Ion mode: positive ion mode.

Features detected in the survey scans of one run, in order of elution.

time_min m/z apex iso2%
14.99 256.906 2.8e1 -
14.99 620.564 2.7e1 -
14.99 482.432 2.6e1 -
14.99 598.415 2.3e1 -
14.99 468.255 7.1e0 -
15.00 100.016 4.4e1 -
15.00 660.588 2.3e1 -
15.00 686.598 1.5e1 -
15.00 494.767 1.5e1 -
15.00 575.498 1.2e1 -
15.00 454.406 1.2e1 -
15.00 523.458 1.1e1 -
15.00 578.154 7.1e0 -
15.01 284.899 4.6e1 -
15.01 580.535 3.4e1 -
15.01 111.825 1.4e1 -
15.02 594.535 3.4e1 -
15.02 453.759 3.0e1 -
15.02 223.987 2.6e1 -
15.02 604.525 2.0e1 -
15.02 244.873 1.7e1 -
15.02 485.253 1.2e1 -
15.02 663.615 1.2e1 -
15.02 702.609 9.8e0 -
15.03 522.458 3.1e1 -
15.03 146.978 2.5e1 -
15.03 618.543 2.3e1 -
15.03 185.990 1.3e1 -
15.03 677.606 1.1e1 -
15.03 516.428 9.1e0 -
15.04 182.964 5.3e1 -
15.04 142.992 5.1e1 -
15.04 582.551 2.5e1 -
15.04 520.448 2.1e1 -
15.04 578.526 3.5e1 -
15.04 337.152 2.4e1 -
15.04 537.485 1.8e1 -
15.04 553.512 1.7e1 -
15.04 600.516 1.2e1 -
15.04 178.989 8.8e0 -
15.05 540.516 3.0e1 -
15.05 550.492 2.9e1 -
15.05 644.556 2.4e1 -
15.05 566.533 2.4e1 -
15.05 270.080 2.2e1 -
15.05 630.535 1.7e1 -
15.05 572.469 1.1e1 -
15.05 570.571 1.1e1 -
15.05 188.974 9.1e0 -
15.06 125.981 1.2e1 -
15.07 622.574 2.6e1 -
15.07 100.961 2.5e1 -
15.07 301.131 1.3e1 -
15.07 604.364 1.2e1 -
15.07 580.171 1.0e1 -
15.08 245.874 4.5e1 -
15.08 508.454 3.6e1 -
15.08 636.598 2.8e1 -
15.08 604.542 2.7e1 -
15.08 520.443 2.4e1 -
15.08 494.772 2.1e1 -
15.08 311.247 2.1e1 -
15.08 110.023 2.1e1 -
15.08 611.573 1.6e1 -
15.08 597.573 1.1e1 -
15.09 658.579 2.1e1 -
15.09 103.962 1.3e1 -
15.09 157.083 8.1e0 -
15.09 101.076 4.4e1 -
15.09 453.746 4.1e1 -
15.09 538.502 3.7e1 -
15.09 117.964 2.8e1 -
15.09 138.978 2.8e1 -
15.09 551.509 2.2e1 -
15.10 562.498 3.0e1 -
15.10 603.362 2.8e1 -
15.10 581.533 1.9e1 -
15.10 706.651 1.5e1 -
15.10 678.635 1.3e1 -
15.10 111.283 8.1e0 -
15.11 465.229 4.1e1 -
15.11 548.481 3.5e1 -
15.11 560.476 3.4e1 -
15.11 559.345 3.2e1 -
15.11 102.097 8.3e0 -
15.12 622.585 3.4e1 -
15.12 496.459 2.8e1 -
15.12 650.612 2.7e1 -
15.12 146.978 2.5e1 -
15.12 558.451 1.7e1 -
15.12 686.580 1.6e1 -
15.12 579.535 1.4e1 -
15.13 550.486 2.9e1 -
15.13 554.538 2.8e1 -
15.13 927.155 1.5e1 -
15.13 609.162 1.1e1 -
15.13 161.974 7.1e0 -
15.14 284.903 4.4e1 -
15.14 101.512 4.3e1 -
15.14 539.159 4.2e1 -
15.14 536.476 4.1e1 -
15.14 117.966 2.8e1 -
15.14 485.246 1.4e1 -
15.14 109.521 1.1e1 -
15.15 101.015 3.7e1 -
15.15 635.589 1.8e1 -
15.15 466.415 1.1e1 -
15.15 145.958 5.0e1 -
15.15 559.337 3.6e1 -
15.15 524.488 3.5e1 -
15.15 484.462 1.7e1 -
15.15 492.421 1.5e1 -
15.16 534.472 3.8e1 -
15.16 616.536 2.3e1 -
15.16 518.437 1.8e1 -
15.16 688.621 1.6e1 -
15.16 523.467 1.6e1 -
15.17 622.568 4.3e1 -
15.17 515.325 4.2e1 -
15.17 648.589 3.4e1 -
15.17 602.520 2.1e1 -
15.17 646.585 2.1e1 -
15.17 676.627 2.0e1 -
15.17 579.522 1.9e1 -
15.17 663.598 1.7e1 -
15.17 113.971 1.6e1 -
15.17 696.607 1.4e1 -
15.18 541.169 4.4e1 -
15.18 658.568 1.9e1 -
15.18 553.512 1.7e1 -
15.18 124.969 1.4e1 -
15.18 584.454 1.1e1 -
15.18 149.020 1.1e1 -
15.19 550.496 3.5e1 -
15.19 621.565 1.9e1 -
15.20 245.872 4.4e1 -
15.20 608.561 3.6e1 -
15.20 578.528 3.6e1 -
15.20 575.490 2.7e1 -
15.20 670.564 2.0e1 -
15.20 506.447 1.9e1 -
15.20 672.593 1.8e1 -
15.20 314.266 1.7e1 -
15.20 680.637 1.7e1 -
15.20 504.411 1.6e1 -
15.20 662.604 2.0e1 -
15.20 518.421 1.8e1 -
15.20 538.380 1.1e1 -
15.20 112.975 1.1e1 -
15.21 223.987 3.7e1 -
15.21 552.508 3.7e1 -
15.21 596.563 3.1e1 -
15.21 593.531 2.1e1 -
15.22 512.481 3.1e1 -
15.22 598.543 2.3e1 -
15.22 286.897 2.3e1 -
15.22 539.501 2.1e1 -
15.22 569.529 1.4e1 -
15.22 470.444 1.3e1 -
15.22 137.970 1.2e1 -
15.23 515.317 5.1e1 -
15.23 494.768 2.7e1 -
15.23 644.558 2.7e1 -
15.23 602.512 2.6e1 -
15.23 541.510 2.4e1 -
15.23 110.021 2.3e1 -
15.23 565.518 1.7e1 -
15.23 528.525 1.5e1 -
15.23 468.434 1.4e1 -
15.23 285.907 1.1e1 -
15.24 471.303 4.3e1 -
15.24 588.499 3.0e1 -
15.24 513.486 1.7e1 -
15.24 101.973 1.6e1 -
15.24 111.862 1.5e1 -
15.24 653.631 1.0e1 -
15.24 112.420 1.0e1 -
15.25 182.965 4.8e1 -
15.25 536.480 4.8e1 -
15.25 138.982 3.2e1 -
15.25 534.465 3.2e1 -
15.25 551.492 2.0e1 -
15.25 102.134 1.6e1 -
15.25 207.017 1.5e1 -
15.26 606.545 3.4e1 -
15.26 632.564 3.2e1 -
15.26 582.571 2.6e1 -
15.26 698.580 2.0e1 -
15.26 537.476 1.7e1 -
15.26 631.574 1.5e1 -
15.26 111.919 1.3e1 -
15.26 714.592 8.1e0 -
15.26 618.560 3.6e1 -
15.26 562.489 3.5e1 -
15.26 520.448 3.3e1 -
15.26 634.576 3.2e1 -
15.26 529.214 2.7e1 -
15.26 482.443 2.3e1 -
15.26 593.541 2.1e1 -
15.26 664.638 2.0e1 -
15.26 543.163 1.8e1 -
15.26 637.574 1.7e1 -
15.26 572.461 1.5e1 -
15.27 567.535 2.1e1 -
15.27 678.622 2.0e1 -
15.27 468.422 1.4e1 -
15.27 547.487 1.4e1 -
15.28 145.957 4.6e1 -
15.28 618.551 3.1e1 -
15.28 646.581 2.6e1 -
15.28 652.630 2.1e1 -
15.28 704.615 1.7e1 -
15.28 542.518 1.7e1 -
15.28 584.469 1.5e1 -
15.28 506.234 1.4e1 -
15.28 659.571 1.4e1 -
15.28 111.484 1.4e1 -
15.28 182.189 1.2e1 -
15.28 456.419 1.0e1 -
15.29 552.505 4.6e1 -
15.29 620.565 3.8e1 -
15.29 590.525 3.7e1 -
15.29 526.497 3.6e1 -
15.29 138.981 3.1e1 -
15.29 676.609 2.7e1 -
15.29 103.961 2.0e1 -
15.29 581.544 1.8e1 -
15.29 684.597 1.7e1 -
15.29 535.459 1.2e1 -
15.30 564.500 4.8e1 -
15.30 610.579 3.8e1 -
15.30 508.447 2.9e1 -
15.30 649.608 1.9e1 -
15.30 605.529 1.8e1 -
15.30 102.095 1.0e1 -
15.30 136.031 1.0e1 -
15.31 594.556 4.8e1 -
15.31 606.557 4.0e1 -
15.31 146.983 3.3e1 -
15.31 556.520 2.4e1 -
15.31 688.612 2.1e1 -
15.31 642.541 1.8e1 -
15.31 523.457 1.6e1 -
15.31 538.494 4.8e1 -
15.31 662.602 3.2e1 -
15.31 577.510 1.8e1 -
15.31 137.975 9.9e0 -
15.31 472.440 9.1e0 -
15.32 658.574 2.8e1 -
15.32 664.617 2.8e1 -
15.32 156.987 1.6e1 -
15.32 313.891 1.5e1 -
15.33 660.587 3.0e1 -
15.33 704.646 2.1e1 -
15.33 117.966 2.1e1 -
15.34 245.878 3.9e1 -
15.34 616.531 3.8e1 -
15.34 529.203 2.9e1 -
15.34 114.019 2.9e1 -
15.34 586.498 2.3e1 -
15.34 539.500 1.8e1 -
15.34 215.123 1.4e1 -
15.35 562.495 4.6e1 -
15.35 142.993 4.2e1 -
15.35 560.466 3.3e1 -
15.35 588.508 3.0e1 -
15.35 559.089 3.0e1 -
15.35 498.461 2.2e1 -
15.35 686.592 1.8e1 -
15.35 554.373 1.7e1 -
15.35 716.127 1.2e1 -
15.36 614.522 2.5e1 -
15.36 506.434 2.2e1 -
15.36 572.474 2.1e1 -
15.36 717.622 9.1e0 -
15.37 590.515 4.0e1 -
15.37 636.592 3.7e1 -
15.37 646.568 3.7e1 -
15.37 124.973 9.5e0 -
15.37 536.485 4.8e1 -
15.37 526.491 4.8e1 -
15.37 592.539 4.4e1 -
15.37 522.470 4.1e1 -
15.37 554.517 3.9e1 -
15.37 508.243 3.5e1 -
15.37 581.529 3.1e1 -
15.37 422.331 1.8e1 -
15.37 514.505 1.5e1 -
15.38 604.536 4.6e1 -
15.38 659.584 2.6e1 -
15.38 117.963 2.4e1 -
15.38 649.597 2.2e1 -
15.38 518.447 1.9e1 -
15.38 338.331 1.8e1 -
15.38 589.519 1.6e1 -
15.38 668.545 1.3e1 -
15.38 215.891 9.1e0 -
15.39 650.598 3.4e1 -
15.39 664.603 3.0e1 -
15.39 674.607 2.4e1 -
15.39 684.593 2.3e1 -
15.39 113.964 1.9e1 -
15.39 686.610 1.6e1 -
15.39 486.470 1.2e1 -
15.40 564.508 5.3e1 -
15.40 620.562 4.1e1 -
15.40 591.504 2.0e1 -
15.40 510.364 1.9e1 -
15.40 700.608 1.6e1 -
15.40 156.992 1.5e1 -
15.40 103.962 1.0e1 -
15.41 165.994 3.7e1 -
15.41 428.290 2.4e1 -
15.41 286.899 2.3e1 -
15.41 492.424 2.0e1 -
15.42 562.485 4.2e1 -
15.42 101.015 3.8e1 -
15.42 602.518 3.4e1 -
15.42 539.494 2.6e1 -
15.42 520.455 2.6e1 -
15.42 450.347 2.5e1 -
15.42 714.656 1.8e1 -
15.42 101.968 1.3e1 -
15.42 112.092 1.1e1 -
15.42 967.481 1.0e1 -
15.42 485.255 9.1e0 -
15.42 540.511 4.7e1 -
15.42 576.508 4.2e1 -
15.42 660.600 4.0e1 -
15.42 632.570 3.8e1 -
15.42 658.562 2.6e1 -
15.42 677.631 1.6e1 -
15.43 624.590 4.3e1 -
15.43 245.875 3.7e1 -
15.43 600.503 2.4e1 -
15.44 605.541 2.5e1 -
15.44 441.257 1.7e1 -
15.45 566.518 5.0e1 -
15.45 526.494 4.1e1 -
15.45 534.469 4.0e1 -
15.45 508.447 3.0e1 -
15.45 117.967 2.6e1 -
15.45 563.493 2.4e1 -
15.45 215.127 1.4e1 -
15.45 226.954 1.1e1 -
15.46 578.519 5.2e1 -
15.46 554.532 4.5e1 -
15.46 548.483 4.2e1 -
15.46 520.443 3.4e1 -
15.46 630.553 2.9e1 -
15.46 494.782 2.0e1 -
15.46 542.528 1.9e1 -
15.47 565.513 3.5e1 -
15.47 534.461 3.1e1 -
15.47 512.481 3.1e1 -
15.47 125.977 1.3e1 -
15.47 419.286 8.6e0 -
15.47 522.458 4.1e1 -
15.47 665.629 2.1e1 -
15.47 244.882 1.5e1 -
15.47 629.531 1.2e1 -
15.47 699.585 1.2e1 -
15.48 596.559 3.8e1 -
15.48 413.254 3.2e1 -
15.48 102.515 9.1e0 -
15.49 648.587 4.4e1 -
15.49 636.584 3.9e1 -
15.49 223.986 3.4e1 -
15.49 512.492 3.4e1 -
15.49 688.623 2.6e1 -
15.49 506.435 2.4e1 -
15.49 581.534 2.1e1 -
15.49 535.466 1.9e1 -
15.50 620.564 4.6e1 -
15.50 245.877 3.2e1 -
15.50 551.496 2.9e1 -
15.50 559.334 1.3e1 -
15.50 306.877 1.3e1 -
15.51 620.575 4.9e1 -
15.51 453.756 3.1e1 -
15.51 532.452 2.6e1 -
15.51 549.480 2.5e1 -
15.51 651.633 2.0e1 -
15.51 691.630 1.9e1 -
15.51 527.493 1.6e1 -
15.51 113.520 1.2e1 -
15.52 568.536 4.1e1 -
15.52 560.482 3.6e1 -
15.52 702.617 3.1e1 -
15.52 642.536 2.5e1 -
15.52 686.619 2.1e1 -
15.52 653.626 1.9e1 -
15.52 640.517 1.8e1 -
15.52 188.976 1.0e1 -
15.53 606.539 4.9e1 -
15.53 540.499 4.1e1 -
15.53 676.626 3.1e1 -
15.53 658.585 2.8e1 -
15.53 649.587 2.5e1 -
15.53 657.552 2.3e1 -
